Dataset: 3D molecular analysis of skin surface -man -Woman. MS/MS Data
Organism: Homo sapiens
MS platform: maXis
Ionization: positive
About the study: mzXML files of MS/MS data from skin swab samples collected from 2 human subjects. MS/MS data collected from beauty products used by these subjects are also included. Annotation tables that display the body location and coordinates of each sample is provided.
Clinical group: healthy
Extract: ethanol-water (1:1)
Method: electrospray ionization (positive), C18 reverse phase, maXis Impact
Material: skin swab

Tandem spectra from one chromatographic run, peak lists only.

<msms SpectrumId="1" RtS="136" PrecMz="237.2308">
<m_z>76.9151 107.0470 110.0763 122.0704 135.0451 136.9807 173.0444 175.0687 177.0881 197.1220 201.0164 206.1530 210.0140 217.1245</m_z>
<rel_int>597 839 1000 597 710 968 548 468 645 548 710 952 532 839</rel_int>
</msms>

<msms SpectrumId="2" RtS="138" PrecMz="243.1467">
<m_z>110.0388 129.0645 132.1028 160.9845 167.1093 185.1201 188.9823 197.1280 207.1315 208.1839 211.1375 211.7597 214.1002 241.1340</m_z>
<rel_int>417 298 298 278 318 331 252 1000 258 358 371 338 298 298</rel_int>
</msms>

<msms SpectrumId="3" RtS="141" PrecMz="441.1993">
<m_z>137.0273 185.0847 226.0499 239.1293 241.1383 244.0940 283.1380 287.0458 317.1676 341.1263 344.7970 359.2386 396.6505 417.1582</m_z>
<rel_int>1000 772 982 719 737 737 842 702 702 825 772 790 912 755</rel_int>
</msms>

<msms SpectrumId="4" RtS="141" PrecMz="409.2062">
<m_z>130.0483 139.0826 182.0676 212.1187 227.0501 237.1270 271.1555 352.2459 365.3104 390.1968 392.6891 393.1309 394.8176 407.2112</m_z>
<rel_int>487 566 579 855 526 737 539 592 711 698 645 1000 790 698</rel_int>
</msms>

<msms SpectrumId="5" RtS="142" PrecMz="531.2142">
<m_z>167.0705 171.0293 178.8302 187.0692 239.1201 249.9019 296.0639 305.9796 405.0975 451.0396 471.1399 488.1501 516.1486 529.1887</m_z>
<rel_int>413 413 576 467 500 467 413 576 402 424 467 630 424 1000</rel_int>
</msms>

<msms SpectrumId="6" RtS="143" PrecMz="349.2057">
<m_z>119.0920 148.0520 163.1099 167.0887 181.0943 185.0822 186.0907 207.0627 230.0890 238.0966 267.1042 309.1562 330.1982 347.1924</m_z>
<rel_int>755 906 849 1000 962 830 793 793 887 887 773 830 811 811</rel_int>
</msms>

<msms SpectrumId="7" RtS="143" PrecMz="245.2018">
<m_z>96.0514 131.0831 153.0906 161.1335 169.1245 173.0445 179.0194 185.0822 193.1164 197.1293 198.1237 207.1486 211.1348 243.1355</m_z>
<rel_int>561 670 1000 598 610 573 646 670 573 561 598 634 866 878</rel_int>
</msms>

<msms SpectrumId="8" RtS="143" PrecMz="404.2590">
<m_z>157.1020 207.0799 207.1629 225.1532 245.1120 291.1301 313.1017 314.0673 328.0625 360.2203 361.0442 364.3073 369.2007 385.1347</m_z>
<rel_int>431 367 349 1000 468 413 358 459 449 385 358 367 395 330</rel_int>
</msms>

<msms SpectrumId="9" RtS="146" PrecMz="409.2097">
<m_z>123.1149 182.0490 183.0708 209.0840 227.1073 237.0385 237.1090 251.1307 265.0787 268.0842 317.0582 354.2175 389.1170 406.2444</m_z>
<rel_int>789 754 894 807 719 877 912 842 824 737 754 1000 719 824</rel_int>
</msms>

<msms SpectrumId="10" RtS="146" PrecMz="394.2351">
<m_z>135.0383 149.1049 209.0797 227.2003 238.1827 238.8158 262.1191 274.0901 281.1661 293.2086 311.0944 334.1680 377.1664 392.1338</m_z>
<rel_int>722 778 759 759 741 1000 833 778 797 778 778 778 889 889</rel_int>
</msms>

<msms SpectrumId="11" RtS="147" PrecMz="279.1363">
<m_z>98.9855 112.0796 120.0813 159.0941 175.0243 185.1313 203.1074 204.0899 221.0900 222.0853 235.9676 243.1256 252.1665 258.9426</m_z>
<rel_int>478 587 1000 467 696 359 478 380 489 587 446 478 435 435</rel_int>
</msms>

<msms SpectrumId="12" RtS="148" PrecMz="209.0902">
<m_z>96.9821 97.9645 105.0348 123.0829 130.1010 157.0273 157.9289 161.1348 189.1329 189.9548 191.9703 195.1268 197.0804 207.1404</m_z>
<rel_int>394 402 424 341 349 697 394 364 424 371 349 508 417 1000</rel_int>
</msms>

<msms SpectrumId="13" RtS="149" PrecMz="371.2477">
<m_z>133.0867 167.1042 188.0779 191.1498 197.1614 209.0176 215.0274 223.1422 312.0570 327.2019 343.1220 351.1642 369.1920 369.2699</m_z>
<rel_int>567 1000 544 578 500 489 633 489 533 511 555 500 833 500</rel_int>
</msms>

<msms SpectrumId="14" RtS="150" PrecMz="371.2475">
<m_z>81.0606 133.0912 134.0895 145.1007 158.1039 159.0964 225.1442 297.0753 309.9967 325.1459 327.1929 340.9394 364.1859 369.1933</m_z>
<rel_int>595 532 570 608 620 570 557 595 570 620 646 532 532 1000</rel_int>
</msms>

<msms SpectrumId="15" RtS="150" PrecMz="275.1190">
<m_z>127.0745 129.0699 130.0734 133.0797 156.0811 156.1010 157.0822 159.0763 188.9659 197.9753 198.1097 202.0869 203.0946 216.1230</m_z>
<rel_int>436 444 444 371 355 363 492 363 403 419 379 1000 444 403</rel_int>
</msms>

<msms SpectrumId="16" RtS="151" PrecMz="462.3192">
<m_z>153.1242 204.0839 249.0693 263.1221 265.1412 266.1458 292.1226 297.1337 424.6999 443.2677 445.2090 445.2676 447.2655 460.5273</m_z>
<rel_int>270 324 260 319 443 254 286 286 292 313 265 1000 276 281</rel_int>
</msms>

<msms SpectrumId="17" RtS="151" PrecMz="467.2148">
<m_z>95.0846 136.0810 161.0705 167.0116 258.1296 307.1548 318.0158 362.1495 366.2131 367.1124 389.0230 405.1263 420.2538 425.0323</m_z>
<rel_int>902 981 863 804 1000 922 785 882 765 785 785 824 863 882</rel_int>
</msms>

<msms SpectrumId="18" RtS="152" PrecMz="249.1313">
<m_z>83.9290 135.0360 141.0707 155.0585 165.0883 207.1316 213.1144 217.1248 230.0591 231.1651 232.0749 242.0777 247.0916 247.1376</m_z>
<rel_int>1000 716 582 686 552 626 656 791 671 686 656 940 746 671</rel_int>
</msms>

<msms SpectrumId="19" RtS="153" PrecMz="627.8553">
<m_z>110.0703 127.0746 229.1183 268.1756 326.1588 430.1764 465.1900 467.1960 469.2206 520.6852 527.1535 541.6678 592.8105 614.8838</m_z>
<rel_int>794 677 721 794 780 662 647 706 662 809 927 1000 838 794</rel_int>
</msms>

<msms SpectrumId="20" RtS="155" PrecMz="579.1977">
<m_z>157.8238 159.0236 205.0403 214.0304 234.0697 247.1040 293.1030 336.1427 355.1245 415.0884 439.0878 576.6655 577.2296 577.2678</m_z>
<rel_int>778 746 762 714 1000 667 714 698 810 714 730 698 873 762</rel_int>
</msms>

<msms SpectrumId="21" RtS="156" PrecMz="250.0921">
<m_z>112.0247 115.0548 125.0569 165.0883 184.0550 189.1547 191.1039 193.0612 204.0555 204.9605 207.1000 208.1467 212.0900 227.7496</m_z>
<rel_int>476 476 427 456 515 466 932 1000 524 427 427 553 447 427</rel_int>
</msms>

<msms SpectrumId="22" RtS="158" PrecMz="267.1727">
<m_z>135.0798 139.1155 144.0621 171.0476 173.0209 195.1210 213.1287 221.9781 229.2084 231.1286 249.1508 250.1444 265.1038 265.1463</m_z>
<rel_int>682 667 587 825 619 682 730 778 714 857 619 794 1000 619</rel_int>
</msms>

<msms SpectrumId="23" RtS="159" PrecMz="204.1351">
<m_z>78.8769 99.0110 132.1034 150.9670 158.1180 159.1213 163.0768 163.1479 165.0914 167.1168 171.0293 188.0695</m_z>
<rel_int>126 103 51 103 1000 149 120 23 129 86 131 74</rel_int>
</msms>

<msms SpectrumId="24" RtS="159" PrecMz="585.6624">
<m_z>173.8228 204.0269 242.0866 245.1368 256.1157 263.1505 302.1317 339.1793 403.0934 447.0504 513.2501 565.0536 582.3273 582.6443</m_z>
<rel_int>647 634 622 768 622 634 610 1000 610 610 597 610 647 707</rel_int>
</msms>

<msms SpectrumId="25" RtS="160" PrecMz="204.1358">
<m_z>90.0588 102.0539 119.0160 132.1057 134.9642 143.1096 158.1183 159.1194 160.1196 180.1155 186.1089 187.0884 191.0644 194.1078</m_z>
<rel_int>51 47 47 64 64 74 1000 167 48 49 135 49 48 48</rel_int>
</msms>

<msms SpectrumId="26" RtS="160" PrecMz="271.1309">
<m_z>108.0522 138.0917 157.0734 166.0946 181.0595 193.0860 210.0603 211.0045 211.0984 233.0842 237.0782 239.0772 249.1006 260.0803</m_z>
<rel_int>474 442 547 558 505 442 463 463 1000 558 547 432 516 526</rel_int>
</msms>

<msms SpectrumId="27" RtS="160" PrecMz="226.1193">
<m_z>127.0745 149.0878 155.0386 156.1208 165.1010 178.0887 181.0782 186.9552 191.1001 191.1744 207.1352 209.1527 210.1371 210.1612</m_z>
<rel_int>811 811 962 830 868 1000 886 830 1000 905 905 793 811 868</rel_int>
</msms>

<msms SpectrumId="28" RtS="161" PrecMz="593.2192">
<m_z>106.0447 165.0524 251.1369 292.0544 297.1678 316.1941 341.2480 354.9743 361.0858 369.0593 416.1684 510.5670 550.1996 590.0900</m_z>
<rel_int>592 490 612 510 521 490 500 510 500 510 521 1000 510 643</rel_int>
</msms>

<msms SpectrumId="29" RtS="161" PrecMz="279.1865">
<m_z>103.0495 106.9647 120.0834 167.0809 169.0727 170.8187 177.0015 189.0780 209.1268 221.0837 226.0738 233.1693 271.0739 273.1091</m_z>
<rel_int>500 410 1000 440 570 430 390 480 500 410 380 450 460 540</rel_int>
</msms>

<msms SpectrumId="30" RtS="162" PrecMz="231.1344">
<m_z>108.0253 117.0917 139.0129 144.0789 144.9521 144.9833 153.0405 165.1676 184.1750 185.1717 193.0198 207.0800 229.0831 229.2176</m_z>
<rel_int>469 306 340 306 306 354 320 367 299 381 354 361 1000 347</rel_int>
</msms>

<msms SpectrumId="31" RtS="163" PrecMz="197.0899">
<m_z>97.9565 128.1333 141.0706 150.0882 151.9689 154.9518 156.0711 161.0552 179.0674 195.0266 195.1239</m_z>
<rel_int>585 1000 723 662 585 831 723 585 785 600 431</rel_int>
</msms>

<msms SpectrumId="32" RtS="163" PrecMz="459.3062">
<m_z>115.0868 123.0420 133.0854 159.1139 177.1164 188.1024 188.1761 201.0956 221.1424 225.1292 245.1837 267.1575 269.0691 391.1018</m_z>
<rel_int>384 368 1000 408 952 368 392 424 384 408 400 560 392 400</rel_int>
</msms>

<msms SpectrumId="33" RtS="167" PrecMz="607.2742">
<m_z>135.0752 156.0736 157.0621 187.0829 204.0128 307.1580 340.2451 354.2136 356.0663 554.0200 556.8247 577.1575 595.3128 605.2137</m_z>
<rel_int>172 172 172 238 191 238 195 203 199 219 199 188 191 1000</rel_int>
</msms>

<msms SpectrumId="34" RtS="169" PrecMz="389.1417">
<m_z>93.0329 99.8804 129.0563 135.0475 145.1151 175.1136 179.0408 251.1118 266.0938 321.2141 333.1320 358.1799 387.1069 387.1802</m_z>
<rel_int>853 787 771 787 738 836 738 853 771 787 869 951 1000 984</rel_int>
</msms>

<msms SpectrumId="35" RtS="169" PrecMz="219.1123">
<m_z>113.0063 116.9905 127.0790 151.1115 158.0814 161.0553 169.0739 170.0727 176.9327 178.0781 185.0660 186.0691 200.1017 217.1037</m_z>
<rel_int>460 437 644 425 552 483 920 517 448 460 655 483 506 1000</rel_int>
</msms>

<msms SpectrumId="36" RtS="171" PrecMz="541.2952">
<m_z>143.1179 165.0678 189.0908 197.0776 199.0633 207.1029 219.1010 236.0469 242.0807 309.1704 331.1482 334.0771 496.2038 539.2716</m_z>
<rel_int>474 474 453 558 432 547 1000 432 484 579 558 558 505 463</rel_int>
</msms>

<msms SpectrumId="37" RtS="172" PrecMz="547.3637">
<m_z>133.0915 177.1129 262.0548 269.1020 285.1513 305.1040 345.1637 353.2186 375.0170 463.1321 482.7448 534.3055 543.8190 545.2001</m_z>
<rel_int>373 308 314 331 337 320 296 491 349 325 302 302 367 1000</rel_int>
</msms>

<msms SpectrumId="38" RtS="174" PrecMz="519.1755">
<m_z>155.1156 167.1068 249.1448 251.0899 263.0157 279.0746 339.0865 343.1091 370.1118 394.1978 419.1613 444.1651 462.8752 513.9682</m_z>
<rel_int>760 653 680 720 760 626 667 640 760 787 706 747 1000 626</rel_int>
</msms>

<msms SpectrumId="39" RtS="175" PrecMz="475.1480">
<m_z>143.0488 147.0755 176.1501 199.0071 211.1202 219.1027 240.9611 263.0575 334.1461 367.1617 454.1520 457.2319 467.7600 473.1993</m_z>
<rel_int>730 667 746 730 667 699 699 762 1000 794 651 651 667 905</rel_int>
</msms>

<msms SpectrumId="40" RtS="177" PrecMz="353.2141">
<m_z>106.0877 123.0464 151.0356 160.1296 261.1854 286.0994 289.1199 291.0723 293.1300 293.1675 308.0863 310.0000 320.0914 351.1776</m_z>
<rel_int>558 649 688 766 571 701 610 714 519 545 675 532 688 1000</rel_int>
</msms>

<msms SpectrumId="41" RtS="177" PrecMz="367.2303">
<m_z>183.0949 184.1169 205.0487 219.1055 222.9844 235.1181 236.9709 242.9483 249.0408 283.0946 322.0705 349.1877 349.2208 365.1820</m_z>
<rel_int>380 357 357 349 411 403 388 388 349 380 457 651 426 1000</rel_int>
</msms>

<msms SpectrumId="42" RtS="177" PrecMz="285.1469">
<m_z>109.1097 130.0665 190.0863 199.0743 202.0477 205.1228 205.1912 215.2023 220.1525 224.1359 239.0341 249.1153 257.2508 283.1536</m_z>
<rel_int>483 483 339 415 364 390 458 432 483 390 466 475 356 1000</rel_int>
</msms>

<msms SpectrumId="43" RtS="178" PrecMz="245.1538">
<m_z>97.9860 128.0634 131.0830 149.0902 165.1291 171.0398 171.1092 207.0884 225.0814 226.1395 229.0487 243.0568 243.1623 243.2275</m_z>
<rel_int>656 875 750 531 1000 562 609 656 672 609 562 594 703 719</rel_int>
</msms>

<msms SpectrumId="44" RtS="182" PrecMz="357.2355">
<m_z>143.0961 162.0720 174.0853 202.1217 207.1027 216.1240 216.1462 217.0747 217.1243 228.1791 250.1503 251.1557 296.1535 350.1948</m_z>
<rel_int>433 378 386 433 457 480 465 393 433 409 1000 716 457 441</rel_int>
</msms>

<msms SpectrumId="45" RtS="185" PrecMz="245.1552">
<m_z>129.0541 171.1091 172.1113 184.1116 185.0850 198.1884 211.1260 217.1155 219.1093 225.1054 226.1517 227.1283 239.7917 242.1426</m_z>
<rel_int>620 685 500 446 489 522 457 424 424 533 707 1000 511 446</rel_int>
</msms>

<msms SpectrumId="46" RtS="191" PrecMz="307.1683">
<m_z>120.8599 149.0199 193.0889 211.0942 223.1272 229.1513 247.0977 265.0949 265.1436 288.8665 291.2491 292.1666 304.0772 305.1388</m_z>
<rel_int>277 257 204 257 204 288 236 215 204 298 230 246 209 1000</rel_int>
</msms>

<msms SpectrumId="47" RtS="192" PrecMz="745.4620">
<m_z>164.0363 178.9794 247.1163 251.1053 268.1329 335.1434 406.2281 465.2495 513.0790 599.8174 630.8160 649.7039 736.3813 741.6521</m_z>
<rel_int>754 723 769 800 723 785 846 800 769 1000 723 862 969 738</rel_int>
</msms>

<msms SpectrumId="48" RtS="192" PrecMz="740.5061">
<m_z>181.0594 191.1469 195.0738 311.1398 314.1660 331.1286 399.1636 410.2329 436.2605 458.1214 480.2812 523.1578 723.4370 738.0795</m_z>
<rel_int>970 656 687 656 851 671 671 821 821 702 687 716 1000 910</rel_int>
</msms>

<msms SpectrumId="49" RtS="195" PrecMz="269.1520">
<m_z>93.0694 109.1025 149.0247 162.0974 183.1057 184.9956 191.1965 210.1007 210.9611 211.0883 233.1571 245.1089 267.1162 267.1604</m_z>
<rel_int>510 510 510 481 481 529 500 615 471 481 539 442 625 1000</rel_int>
</msms>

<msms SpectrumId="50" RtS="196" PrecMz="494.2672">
<m_z>107.0487 132.0989 133.0681 151.0371 181.0505 225.0844 229.0518 281.0759 295.1361 297.1461 315.1625 436.7222 472.7530 492.2616</m_z>
<rel_int>816 329 835 460 322 322 368 368 329 631 1000 434 401 362</rel_int>
</msms>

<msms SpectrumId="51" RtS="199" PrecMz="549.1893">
<m_z>156.0438 161.0427 174.0933 183.0573 202.0676 211.0735 215.9797 268.1234 321.2463 353.9554 486.1699 528.7170 547.1729 547.2817</m_z>
<rel_int>904 685 808 726 671 685 658 685 658 739 726 685 1000 931</rel_int>
</msms>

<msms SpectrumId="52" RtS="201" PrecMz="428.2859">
<m_z>117.0920 125.0590 133.0857 137.8883 155.0980 157.0871 177.1105 199.1241 204.0810 265.1631 287.1844 371.0462 417.2359 426.2263</m_z>
<rel_int>561 523 981 533 926 495 776 505 486 1000 495 486 542 570</rel_int>
</msms>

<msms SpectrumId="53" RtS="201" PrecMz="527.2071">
<m_z>137.0251 138.0309 153.0576 181.0487 266.0385 321.1962 325.0884 328.0770 339.1191 351.2274 372.1088 502.6522 521.2935 523.6998</m_z>
<rel_int>219 202 250 1000 202 202 211 215 206 219 259 211 259 202</rel_int>
</msms>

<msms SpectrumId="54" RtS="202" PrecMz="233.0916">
<m_z>128.9500 145.1006 150.8253 175.0872 175.1609 182.0784 182.8015 188.0614 191.9704 195.1350 203.1808 205.0915 213.2595 231.2405</m_z>
<rel_int>673 927 727 1000 891 436 818 600 673 982 655 854 891 455</rel_int>
</msms>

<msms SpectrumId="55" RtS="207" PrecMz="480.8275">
<m_z>166.1074 191.9483 199.1220 210.1149 240.0628 251.1252 254.1419 265.1692 321.1818 340.2082 459.7926 472.2726 472.7987 479.2667</m_z>
<rel_int>514 533 552 935 523 561 1000 514 533 552 486 533 608 748</rel_int>
</msms>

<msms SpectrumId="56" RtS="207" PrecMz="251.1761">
<m_z>121.1005 131.0078 161.0956 171.1230 176.0681 178.0753 189.1682 191.0258 195.1516 196.0896 196.9824 207.1113 220.1200 249.1435</m_z>
<rel_int>476 341 349 389 341 476 428 373 397 373 468 508 460 1000</rel_int>
</msms>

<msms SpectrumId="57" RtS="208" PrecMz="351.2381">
<m_z>127.0700 166.0998 172.1060 193.1192 205.1714 233.0903 235.0977 236.0376 278.1011 293.1292 311.0697 331.1635 333.1428 349.2022</m_z>
<rel_int>484 395 371 379 395 363 645 371 387 1000 411 548 419 919</rel_int>
</msms>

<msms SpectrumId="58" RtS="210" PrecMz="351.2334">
<m_z>166.0485 173.0629 180.9016 205.9303 235.0928 293.1353 293.1847 301.3162 331.1336 332.2281 333.1937 341.1562 349.1641 349.1932</m_z>
<rel_int>315 433 329 364 643 1000 357 322 392 406 336 357 804 587</rel_int>
</msms>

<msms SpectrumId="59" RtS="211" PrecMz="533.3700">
<m_z>147.1165 177.1155 188.1079 265.1436 282.0144 305.1456 441.1336 476.2994 502.8042 518.2449 524.8334 525.3190 527.3102 528.3054</m_z>
<rel_int>383 430 391 789 391 406 422 391 375 422 1000 375 821 782</rel_int>
</msms>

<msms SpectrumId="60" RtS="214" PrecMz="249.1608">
<m_z>85.0961 97.8974 123.1171 151.0748 167.2121 173.1414 191.1056 192.1387 195.1711 199.1025 208.0891 219.0732 233.0113 247.1295</m_z>
<rel_int>983 787 771 836 771 721 656 738 574 771 1000 574 754 623</rel_int>
</msms>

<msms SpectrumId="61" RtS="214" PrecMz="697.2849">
<m_z>180.8025 206.0531 207.0713 290.0886 311.0872 343.1033 367.2036 399.7325 460.1812 505.2835 637.1699 655.7238 681.7111 695.7180</m_z>
<rel_int>816 710 671 698 737 1000 829 895 698 829 685 855 698 842</rel_int>
</msms>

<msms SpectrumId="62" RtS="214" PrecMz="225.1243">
<m_z>97.0683 102.0248 117.0227 122.0683 139.0710 143.0845 155.0658 189.0205 192.1442 207.0999 209.1124 213.1055 223.0990 223.1360</m_z>
<rel_int>682 864 818 727 682 712 682 682 864 772 652 727 1000 788</rel_int>
</msms>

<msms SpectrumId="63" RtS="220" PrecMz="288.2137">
<m_z>107.0738 116.0666 128.0657 141.0634 171.0798 207.1400 215.1380 227.9687 229.1431 241.1154 248.1027 248.1309 252.1692 259.0926</m_z>
<rel_int>667 639 625 667 667 653 1000 625 680 819 680 597 611 611</rel_int>
</msms>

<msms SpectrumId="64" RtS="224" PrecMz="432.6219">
<m_z>145.1028 155.0978 177.1124 195.1049 215.0648 227.1579 235.0934 243.1480 283.1010 287.1738 307.1959 371.2296 390.9242 395.2327</m_z>
<rel_int>839 857 839 965 911 893 875 965 875 893 1000 946 929 857</rel_int>
</msms>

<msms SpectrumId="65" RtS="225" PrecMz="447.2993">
<m_z>133.0854 155.0972 177.1121 199.1280 221.1380 222.1442 243.1574 265.1655 286.8572 370.0959 411.2936 429.2733 439.7382 445.2388</m_z>
<rel_int>809 901 1000 467 579 388 382 697 428 382 395 388 408 434</rel_int>
</msms>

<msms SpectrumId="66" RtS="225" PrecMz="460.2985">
<m_z>124.0823 133.0872 146.0980 155.0998 177.1134 188.1050 199.1247 221.1396 243.1541 265.1608 309.1898 349.1811 397.2257 452.9370</m_z>
<rel_int>470 260 239 264 1000 258 339 494 300 536 382 221 236 315</rel_int>
</msms>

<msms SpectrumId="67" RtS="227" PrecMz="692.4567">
<m_z>133.0875 305.2080 319.2981 339.1339 352.2217 364.0994 400.7599 582.3314 631.3814 649.7855 658.0806 671.7407 689.9271 690.8923</m_z>
<rel_int>658 645 698 684 658 698 658 974 777 750 1000 645 882 750</rel_int>
</msms>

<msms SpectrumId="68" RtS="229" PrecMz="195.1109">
<m_z>118.0129 118.0605 133.1023 134.0226 134.8833 137.1229 151.9713 152.0915 154.9642 163.0387 171.8475 174.9687 176.0285 179.0833</m_z>
<rel_int>892 369 646 693 800 431 831 646 585 477 338 477 569 1000</rel_int>
</msms>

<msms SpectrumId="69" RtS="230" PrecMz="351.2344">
<m_z>126.8323 147.9842 153.0921 153.1440 153.8242 187.1128 192.0504 217.9347 276.1696 303.1081 311.0801 314.1060 321.0855 349.1994</m_z>
<rel_int>138 129 115 126 126 146 157 166 143 129 143 177 157 1000</rel_int>
</msms>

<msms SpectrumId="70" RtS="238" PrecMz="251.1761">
<m_z>143.0892 149.0951 158.0313 161.0981 177.0703 191.1029 212.8615 228.8470 231.1377 233.1479 239.0556 240.0104 240.1492 249.1437</m_z>
<rel_int>279 229 286 371 207 257 371 200 193 236 307 150 186 1000</rel_int>
</msms>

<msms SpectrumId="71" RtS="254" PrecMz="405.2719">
<m_z>91.0567 133.0887 216.1255 217.1473 227.1339 245.1420 246.1429 259.1532 369.2247 370.2259 371.2297 386.2676 387.2370 388.2429</m_z>
<rel_int>95 109 95 129 207 207 117 93 155 128 116 97 1000 95</rel_int>
</msms>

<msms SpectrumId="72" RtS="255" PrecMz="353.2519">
<m_z>95.9635 181.0592 257.8957 274.7391 279.1005 280.0755 290.9260 309.1768 311.1711 319.1945 334.2256 345.1111 349.1972 351.2101</m_z>
<rel_int>366 282 387 289 331 296 289 303 310 303 338 359 261 1000</rel_int>
</msms>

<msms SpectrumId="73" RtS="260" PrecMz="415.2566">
<m_z>105.0713 107.0881 114.1003 133.0887 147.0776 163.9954 195.0902 219.1111 227.1249 234.0693 234.7823 319.2975 397.2214 413.2570</m_z>
<rel_int>426 478 522 400 400 487 409 443 557 400 478 417 478 1000</rel_int>
</msms>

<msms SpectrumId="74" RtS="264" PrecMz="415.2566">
<m_z>94.0702 105.0753 117.0699 216.0933 227.1302 242.1111 263.0957 316.1334 317.2135 325.2421 386.1502 399.2442 413.2304 413.2656</m_z>
<rel_int>535 651 605 546 1000 721 605 546 639 546 616 558 674 581</rel_int>
</msms>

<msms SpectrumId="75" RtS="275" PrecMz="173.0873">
<m_z>93.1040 95.0535 109.8448 122.9560 130.0416 132.0555 157.0896 171.1492</m_z>
<rel_int>590 672 918 508 787 541 1000 475</rel_int>
</msms>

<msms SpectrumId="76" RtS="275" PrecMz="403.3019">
<m_z>119.0486 163.1227 209.1153 226.2166 238.0752 251.2032 268.1526 300.1531 303.2226 326.1658 328.9066 386.2722 387.2415 401.2081</m_z>
<rel_int>509 612 388 1000 371 362 371 396 371 526 405 431 414 759</rel_int>
</msms>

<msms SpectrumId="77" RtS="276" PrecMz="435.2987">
<m_z>139.0428 209.0692 249.1163 287.0663 296.1429 303.9402 333.2009 376.2624 390.7949 399.2353 403.1936 420.2697 433.2303 433.2590</m_z>
<rel_int>577 680 551 680 641 667 1000 590 616 731 616 718 692 821</rel_int>
</msms>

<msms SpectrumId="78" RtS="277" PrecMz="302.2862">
<m_z>107.0799 115.0568 135.1153 193.1190 200.2018 222.9932 232.1310 245.1367 255.2660 264.2339 266.2470 267.2511 284.2558 287.1436</m_z>
<rel_int>93 93 105 93 173 102 95 91 111 102 1000 336 240 116</rel_int>
</msms>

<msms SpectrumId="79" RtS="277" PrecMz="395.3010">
<m_z>149.0901 183.1379 205.1768 207.1399 209.0835 274.2842 284.1535 335.7592 350.1761 359.2613 364.2917 392.6734 393.2263 393.2634</m_z>
<rel_int>403 388 410 366 343 403 463 410 410 343 351 321 1000 589</rel_int>
</msms>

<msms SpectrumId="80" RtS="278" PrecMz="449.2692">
<m_z>139.1060 139.8958 167.1039 181.0995 241.1408 343.6783 361.1611 405.1497 405.2498 429.2508 447.1891 447.2358 447.2687 447.3047</m_z>
<rel_int>303 321 327 346 334 303 303 309 315 303 494 1000 624 370</rel_int>
</msms>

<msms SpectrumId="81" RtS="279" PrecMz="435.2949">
<m_z>170.0313 170.1689 178.1310 267.1626 282.7062 283.1212 293.2014 369.2310 378.1289 397.2870 418.3134 426.1894 433.2132 433.2548</m_z>
<rel_int>368 368 400 392 384 376 384 408 416 488 384 512 568 1000</rel_int>
</msms>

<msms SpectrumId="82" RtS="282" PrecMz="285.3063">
<m_z>124.1194 129.1060 198.0592 201.2338 204.2175 207.0885 221.0333 223.1004 240.2327 241.2409 242.2366 250.1570 267.1855 267.2831</m_z>
<rel_int>57 70 56 62 54 60 59 60 1000 315 89 65 98 58</rel_int>
</msms>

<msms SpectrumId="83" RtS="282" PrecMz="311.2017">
<m_z>99.0428 107.1439 131.0033 135.1215 151.0405 164.1486 203.1042 219.0130 239.1141 265.1087 271.1525 271.2704 290.1394 309.1265</m_z>
<rel_int>797 695 712 695 729 1000 949 780 695 746 966 746 813 797</rel_int>
</msms>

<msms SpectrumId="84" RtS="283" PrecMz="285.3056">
<m_z>137.1765 144.0622 153.1315 162.8813 179.1073 183.0411 193.0612 193.1276 193.9942 224.1182 240.2332 241.2352 268.0679 275.2610</m_z>
<rel_int>70 72 72 75 69 86 69 85 171 70 1000 135 85 68</rel_int>
</msms>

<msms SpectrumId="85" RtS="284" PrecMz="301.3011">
<m_z>101.0593 125.0970 137.0648 187.0423 198.1267 211.0683 240.2328 241.1281 241.2356 266.2433 267.1598 279.0015 284.1239 299.1830</m_z>
<rel_int>392 352 368 336 344 504 1000 384 376 496 376 376 352 808</rel_int>
</msms>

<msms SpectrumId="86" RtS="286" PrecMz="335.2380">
<m_z>98.9775 144.8300 193.1194 204.0613 224.2643 241.0045 244.9845 265.1469 275.1621 293.1134 315.2114 317.2112 333.0959 333.1671</m_z>
<rel_int>635 746 762 714 889 651 619 714 603 572 714 1000 587 778</rel_int>
</msms>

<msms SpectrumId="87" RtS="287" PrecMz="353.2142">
<m_z>161.1385 165.9997 203.1836 214.0944 218.1727 268.2731 293.1267 294.1497 301.0259 307.1440 308.2541 312.2712 315.1898 351.2247</m_z>
<rel_int>565 725 565 623 667 565 696 782 565 681 782 623 667 1000</rel_int>
</msms>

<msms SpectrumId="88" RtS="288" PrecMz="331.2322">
<m_z>111.0788 125.0958 143.1106 171.1006 172.1130 184.0008 189.1114 212.1363 227.1072 237.1456 243.2368 261.0954 299.1230 329.2278</m_z>
<rel_int>322 311 272 1000 333 272 278 250 278 250 244 244 239 261</rel_int>
</msms>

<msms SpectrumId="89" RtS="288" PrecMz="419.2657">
<m_z>118.0821 135.1122 167.0758 207.1944 228.1250 246.1256 260.9346 273.0663 275.1618 361.2143 380.4507 400.2419 417.2153 417.2673</m_z>
<rel_int>455 464 518 447 455 429 473 527 518 455 536 429 1000 438</rel_int>
</msms>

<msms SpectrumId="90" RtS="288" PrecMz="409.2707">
<m_z>113.8646 121.1005 127.0722 217.1422 276.1696 295.2293 298.1498 301.2470 325.1744 373.1959 406.6856 407.1834 407.2217 407.2521</m_z>
<rel_int>573 525 537 512 598 586 647 561 598 610 671 598 1000 939</rel_int>
</msms>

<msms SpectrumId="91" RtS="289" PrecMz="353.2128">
<m_z>102.0258 108.0997 135.0059 145.1126 149.1315 209.1325 219.0820 257.1487 259.2016 333.2227 334.2443 336.2155 350.3402 351.2133</m_z>
<rel_int>347 419 387 468 298 331 379 323 355 387 347 331 371 1000</rel_int>
</msms>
